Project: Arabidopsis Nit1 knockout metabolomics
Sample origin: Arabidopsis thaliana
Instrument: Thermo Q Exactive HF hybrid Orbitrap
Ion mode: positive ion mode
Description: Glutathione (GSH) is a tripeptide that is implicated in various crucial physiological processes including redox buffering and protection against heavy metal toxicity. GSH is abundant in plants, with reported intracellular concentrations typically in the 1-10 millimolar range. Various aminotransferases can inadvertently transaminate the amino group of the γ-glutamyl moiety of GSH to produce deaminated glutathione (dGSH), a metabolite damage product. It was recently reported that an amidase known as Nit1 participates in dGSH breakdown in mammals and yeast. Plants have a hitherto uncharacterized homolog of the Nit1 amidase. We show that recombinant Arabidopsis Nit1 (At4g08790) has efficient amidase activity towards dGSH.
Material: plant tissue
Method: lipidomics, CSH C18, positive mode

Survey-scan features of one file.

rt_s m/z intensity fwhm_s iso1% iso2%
295 550.4179 3.5e5 2 - -
295 308.2078 3.4e5 8 - -
295 551.4246 3.3e5 3 - -
295 899.5330 3.3e5 1 - -
295 808.5943 4.1e6 3 56 22
295 404.7785 1.0e6 3 55 -
295 728.5244 1.0e6 3 53 -
295 885.5508 9.8e5 3 44 -
295 144.3772 9.1e5 3 - -
295 191.6365 8.1e5 3 39 -
295 748.6122 7.4e5 7 45 -
295 836.6380 7.0e5 2 60 -
295 813.5506 5.5e5 2 57 -
295 144.3808 5.3e5 3 - -
295 629.5153 5.0e5 2 - -
295 144.6281 3.7e5 3 - -
295 191.8874 3.6e5 3 - -
295 467.2779 3.6e5 2 - -
295 338.3422 3.3e5 12 - -
296 572.5260 4.0e5 2 - -
296 383.3316 3.8e5 2 - -
296 744.5640 2.0e6 3 - -
296 863.5117 1.4e6 1 - -
296 466.5354 1.7e6 2 31 -
296 217.0889 9.0e5 17 - -
296 563.5042 5.1e5 2 - -
297 759.9583 1.1e6 3 - -
298 733.7751 2.9e6 2 - -
298 784.6455 2.9e6 2 - -
298 785.7008 1.3e6 2 - -
298 125.0000 9.8e5 5 - -
298 190.3918 4.4e5 2 - -
299 758.1909 2.3e6 4 131 -
299 311.2587 1.8e6 4 - -
299 758.9714 1.7e6 4 - -
299 215.0880 6.3e5 3 - -
299 593.5151 2.5e6 3 - -
299 304.2110 1.9e6 2 - -
299 233.6578 1.6e6 3 - -
299 763.5832 1.2e6 3 - -
299 233.6647 6.6e5 3 - -
300 574.4920 1.7e6 5 - -
300 741.4087 9.6e5 3 - -
300 233.9088 5.8e5 3 - -
300 233.9151 5.5e5 3 - -
300 788.5453 3.0e6 4 50 -
300 339.2902 1.8e6 3 - -
300 309.2429 1.7e6 2 - -
301 783.5744 6.3e5 2 - -
302 939.5155 2.7e6 3 67 34
302 900.6339 1.6e6 3 47 -
302 718.5856 1.1e6 2 - -
302 404.7788 5.9e5 2 - -
302 536.1663 3.5e6 3 39 34
302 923.5189 2.9e6 4 83 -
302 573.4886 2.4e6 6 - -
302 808.5482 1.9e6 3 62 14
302 383.3679 1.3e6 4 - -
302 192.6413 1.2e6 3 - -
302 192.6467 7.7e5 4 - -
302 785.6746 2.9e6 2 - -
302 335.2586 2.9e6 3 22 -
302 196.3995 2.8e6 3 - -
302 753.5535 7.8e5 2 - -
302 192.8924 5.6e5 3 - -
303 785.5230 1.4e6 3 - -
303 784.1826 7.9e5 3 - -
303 919.5582 6.2e5 4 - -
303 196.6501 5.8e5 3 - -
303 690.5079 3.7e6 3 39 -
303 754.5385 1.5e6 3 49 -
303 599.5042 1.5e6 5 31 -
303 795.5772 9.1e5 3 87 -
303 199.1450 7.2e5 5 - -
303 760.2025 6.4e5 1 - -
303 791.5070 6.3e5 3 - -
304 925.5278 1.4e6 5 55 37
304 909.5389 1.4e6 3 71 -
304 300.1450 8.6e5 7 - -
304 214.0742 6.4e5 4 - -
304 792.5760 2.0e6 3 37 -
304 603.5353 1.7e6 4 42 -
304 807.0702 3.7e5 2 - -
304 199.1506 3.6e5 5 - -
304 615.2456 3.6e5 2 - -
305 156.1133 8.6e5 5 - -
305 160.0230 4.9e5 4 - -
305 214.1057 4.2e5 2 - -
305 761.2027 3.6e5 3 - -
305 214.1019 1.2e6 3 - -
305 905.5079 1.1e6 3 81 46
305 187.0619 7.1e5 4 - -
305 200.0740 5.8e5 6 - -
305 171.1494 4.6e5 7 - -
305 413.2669 3.8e5 2 - -
305 324.2174 3.1e6 4 17 -
305 824.6265 2.2e6 3 63 -
305 301.1411 1.4e6 3 20 -
305 965.6192 1.3e6 4 55 -
305 366.2645 1.0e6 7 28 -
